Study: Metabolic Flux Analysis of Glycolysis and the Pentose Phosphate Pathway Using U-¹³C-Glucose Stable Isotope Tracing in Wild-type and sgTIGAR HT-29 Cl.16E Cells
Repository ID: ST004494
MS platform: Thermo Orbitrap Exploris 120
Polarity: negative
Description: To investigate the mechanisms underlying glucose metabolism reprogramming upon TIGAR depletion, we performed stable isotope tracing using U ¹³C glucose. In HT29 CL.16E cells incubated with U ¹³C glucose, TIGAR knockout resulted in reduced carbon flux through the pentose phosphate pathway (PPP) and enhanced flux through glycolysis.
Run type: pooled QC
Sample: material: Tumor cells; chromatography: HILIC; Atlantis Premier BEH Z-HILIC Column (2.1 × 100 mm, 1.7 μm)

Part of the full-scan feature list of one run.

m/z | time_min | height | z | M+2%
107.0237 | 3.52 | 1.1e5 | - | -
83.0502 | 3.52 | 7.0e4 | - | -
107.0125 | 3.52 | 6.8e4 | - | -
130.0287 | 3.52 | 5.4e4 | - | -
121.0393 | 3.52 | 4.7e4 | - | -
123.0315 | 3.52 | 4.3e4 | - | -
142.0156 | 3.52 | 3.5e4 | - | -
151.0261 | 3.53 | 1.3e5 | - | -
97.9313 | 3.53 | 6.2e4 | - | -
156.0666 | 3.53 | 5.3e4 | - | -
156.0189 | 3.53 | 4.5e4 | - | -
145.0506 | 3.54 | 2.7e5 | - | -
87.0451 | 3.54 | 2.6e5 | - | -
147.0185 | 3.54 | 1.2e5 | - | -
82.0285 | 3.54 | 1.0e5 | - | -
144.0667 | 3.54 | 9.4e4 | - | -
145.0393 | 3.54 | 7.6e4 | - | -
143.0545 | 3.54 | 6.0e4 | - | -
145.1233 | 3.54 | 5.2e4 | - | -
147.0309 | 3.54 | 4.9e4 | - | -
146.0345 | 3.54 | 2.8e5 | - | -
118.0510 | 3.54 | 2.8e5 | - | -
105.0194 | 3.54 | 2.6e5 | - | -
99.0088 | 3.54 | 2.2e5 | - | -
145.0620 | 3.54 | 1.6e5 | - | -
134.0110 | 3.54 | 1.3e5 | - | -
103.0176 | 3.54 | 8.5e4 | - | -
134.0348 | 3.54 | 8.4e4 | - | -
138.0196 | 3.54 | 6.5e4 | - | -
148.8638 | 3.54 | 6.2e4 | - | -
69.9991 | 3.54 | 6.0e4 | - | -
134.9873 | 3.54 | 5.2e4 | - | -
139.0151 | 3.54 | 4.1e4 | - | -
130.0508 | 3.55 | 2.2e5 | - | -
136.0265 | 3.55 | 1.9e5 | - | -
92.0128 | 3.55 | 1.7e5 | - | -
146.9876 | 3.55 | 9.3e4 | - | -
131.0456 | 3.55 | 9.1e4 | - | -
131.0239 | 3.55 | 6.4e4 | - | -
122.0236 | 3.55 | 5.2e4 | - | -
119.0350 | 3.56 | 1.5e5 | - | -
88.0040 | 3.56 | 1.3e5 | - | -
127.0151 | 3.56 | 9.2e4 | - | -
110.0248 | 3.56 | 5.4e4 | - | -
111.0313 | 3.56 | 5.3e4 | - | -
157.0619 | 3.56 | 4.3e4 | - | -
82.0172 | 3.56 | 3.9e4 | - | -
132.0489 | 3.56 | 3.0e4 | - | -
140.0466 | 3.56 | 2.9e4 | - | -
134.0235 | 3.56 | 6.0e4 | - | -
82.9610 | 3.56 | 5.5e4 | - | -
152.0465 | 3.56 | 2.2e4 | - | -
92.0344 | 3.57 | 8.4e4 | - | -
156.0303 | 3.57 | 5.7e4 | - | -
91.0286 | 3.57 | 5.2e4 | - | -
110.9757 | 3.57 | 5.0e4 | - | -
150.0423 | 3.57 | 4.2e4 | - | -
109.0407 | 3.57 | 3.2e4 | - | -
157.0508 | 3.57 | 2.6e4 | - | -
112.0405 | 3.58 | 9.7e4 | - | -
154.0258 | 3.58 | 3.1e4 | - | -
74.9619 | 3.58 | 3.1e4 | - | -
112.9805 | 3.58 | 3.0e4 | - | -
126.0562 | 3.58 | 2.6e4 | - | -
70.0298 | 3.58 | 1.2e5 | - | -
114.9494 | 3.58 | 4.3e4 | - | -
105.0387 | 3.58 | 4.2e4 | - | -
143.0464 | 3.58 | 3.7e4 | - | -
114.0197 | 3.58 | 3.6e4 | - | -
148.0266 | 3.58 | 2.2e4 | - | -
76.9701 | 3.58 | 2.2e4 | - | -
146.8666 | 3.59 | 1.7e5 | - | -
147.0429 | 3.59 | 7.8e4 | - | -
76.9542 | 3.59 | 4.7e4 | - | -
138.0309 | 3.59 | 3.3e4 | - | -
140.0353 | 3.59 | 3.2e4 | - | -
127.0766 | 3.59 | 2.5e4 | - | -
98.9068 | 3.59 | 2.3e4 | - | -
158.9391 | 3.60 | 2.5e5 | - | -
90.0097 | 3.60 | 1.2e5 | - | -
137.9178 | 3.60 | 8.8e4 | - | -
157.0393 | 3.60 | 7.3e4 | - | -
154.0623 | 3.60 | 5.4e4 | - | -
132.9464 | 3.60 | 3.3e4 | - | -
101.0721 | 3.60 | 2.2e4 | - | -
112.0516 | 3.60 | 1.9e5 | - | -
141.8950 | 3.60 | 6.7e4 | - | -
139.9155 | 3.60 | 5.2e4 | - | -
158.8467 | 3.60 | 4.0e4 | - | -
155.0462 | 3.60 | 3.2e4 | - | -
94.0411 | 3.60 | 2.8e4 | - | -
158.9100 | 3.61 | 1.8e5 | - | -
139.8970 | 3.61 | 1.5e5 | - | -
152.8837 | 3.61 | 4.6e4 | - | -
110.0361 | 3.61 | 4.2e4 | - | -
143.8922 | 3.61 | 3.2e4 | - | -
145.0156 | 3.61 | 3.1e4 | - | -
125.0356 | 3.61 | 2.6e4 | - | -
137.9866 | 3.61 | 2.3e4 | - | -
86.0247 | 3.62 | 1.1e5 | - | -
129.0556 | 3.62 | 1.0e5 | - | -
144.8664 | 3.62 | 7.9e4 | - | -
152.9366 | 3.62 | 6.7e4 | - | -
111.0088 | 3.62 | 5.7e4 | - | -
150.8866 | 3.62 | 3.9e4 | - | -
140.0828 | 3.62 | 3.8e4 | - | -
125.9001 | 3.62 | 2.6e4 | - | -
128.9016 | 3.62 | 2.4e4 | - | -
87.0087 | 3.63 | 2.0e5 | - | -
92.0254 | 3.63 | 1.5e5 | - | -
115.0037 | 3.63 | 1.4e5 | - | -
126.0197 | 3.63 | 1.4e5 | - | -
117.9287 | 3.63 | 8.7e4 | - | -
101.0608 | 3.63 | 8.2e4 | - | -
78.9189 | 3.63 | 7.7e4 | - | -
118.9183 | 3.63 | 7.6e4 | - | -
72.0091 | 3.63 | 7.2e4 | - | -
159.0415 | 3.63 | 7.1e4 | - | -
131.0238 | 3.63 | 6.6e4 | - | -
96.0091 | 3.63 | 5.9e4 | - | -
118.8998 | 3.63 | 5.6e4 | - | -
87.0563 | 3.63 | 3.5e4 | - | -
101.0244 | 3.63 | 2.6e5 | - | -
138.8901 | 3.63 | 2.0e5 | - | -
126.9051 | 3.63 | 2.0e5 | - | -
98.9490 | 3.63 | 1.4e5 | - | -
146.0383 | 3.63 | 1.0e5 | - | -
80.9168 | 3.63 | 9.8e4 | - | -
149.0468 | 3.63 | 8.6e4 | - | -
154.8688 | 3.63 | 6.7e4 | - | -
100.9461 | 3.63 | 5.4e4 | - | -
128.8714 | 3.63 | 5.0e4 | - | -
131.0714 | 3.63 | 4.2e4 | - | -
85.9996 | 3.63 | 4.0e4 | - | -
151.8741 | 3.63 | 3.4e4 | - | -
146.0557 | 3.63 | 3.4e4 | - | -
130.8685 | 3.63 | 3.3e4 | - | -
108.0204 | 3.63 | 2.3e4 | - | -
118.0159 | 3.64 | 2.5e5 | 1 | -
111.0200 | 3.64 | 1.9e5 | - | -
146.8635 | 3.64 | 5.5e4 | - | -
95.0251 | 3.64 | 4.8e4 | - | -
119.0363 | 3.64 | 3.9e4 | - | -
76.0067 | 3.64 | 3.5e4 | - | -
106.0411 | 3.64 | 2.8e4 | - | -
118.9269 | 3.64 | 2.6e4 | - | -
112.0517 | 3.65 | 2.9e5 | - | -
113.0244 | 3.65 | 2.6e5 | - | -
108.9020 | 3.65 | 1.4e5 | - | -
121.0291 | 3.65 | 1.2e5 | - | -
121.9441 | 3.65 | 7.7e4 | - | -
157.8627 | 3.65 | 6.3e4 | - | -
81.0345 | 3.65 | 2.1e4 | - | -
115.0594 | 3.65 | 1.6e5 | 1 | 14
116.9725 | 3.65 | 1.5e5 | - | -
102.0560 | 3.65 | 9.9e4 | - | -
94.0047 | 3.65 | 4.6e4 | - | -
130.9922 | 3.65 | 3.5e4 | - | -
135.0506 | 3.65 | 3.5e4 | - | -
157.0869 | 3.65 | 2.8e4 | - | -
143.9157 | 3.65 | 2.3e4 | - | -
92.0254 | 3.66 | 1.5e5 | - | -
110.8990 | 3.66 | 1.3e5 | - | -
148.0074 | 3.66 | 8.7e4 | - | -
118.9695 | 3.66 | 6.1e4 | - | -
123.9021 | 3.66 | 5.1e4 | - | -
148.0438 | 3.66 | 4.4e4 | - | -
112.8961 | 3.66 | 3.3e4 | - | -
121.0156 | 3.67 | 2.4e5 | - | -
118.0160 | 3.67 | 2.1e5 | - | -
72.9931 | 3.67 | 1.2e5 | - | -
97.0295 | 3.67 | 3.8e4 | - | -
103.0401 | 3.67 | 3.3e4 | - | -
83.0251 | 3.67 | 2.2e5 | - | -
112.9876 | 3.67 | 8.5e4 | - | -
133.0507 | 3.67 | 2.2e4 | - | -
122.0248 | 3.68 | 2.6e4 | - | -
120.0374 | 3.68 | 2.4e4 | - | -
84.0214 | 3.68 | 2.2e4 | - | -
141.0242 | 3.68 | 2.1e4 | - | -
98.0248 | 3.69 | 2.4e5 | - | -
119.0170 | 3.69 | 1.5e5 | - | -
97.0409 | 3.69 | 2.2e4 | - | -
118.0159 | 3.69 | 1.7e5 | - | -
99.0088 | 3.69 | 1.3e5 | 1 | -
115.0401 | 3.69 | 6.3e4 | - | -
81.0346 | 3.69 | 3.5e4 | - | -
83.0139 | 3.70 | 2.5e5 | 1 | -
125.0245 | 3.70 | 1.4e5 | - | -
97.0295 | 3.70 | 1.3e5 | 1 | -
137.0244 | 3.70 | 7.0e4 | - | -
99.0452 | 3.70 | 4.4e4 | - | -
89.0282 | 3.70 | 3.3e4 | - | -
93.0345 | 3.70 | 3.1e4 | - | -
111.0089 | 3.70 | 3.0e4 | - | -
132.9464 | 3.71 | 1.8e5 | - | -
104.0128 | 3.71 | 1.5e5 | - | -
80.0016 | 3.72 | 2.7e5 | - | -
103.0176 | 3.72 | 4.0e4 | - | -
111.0312 | 3.72 | 2.5e4 | - | -
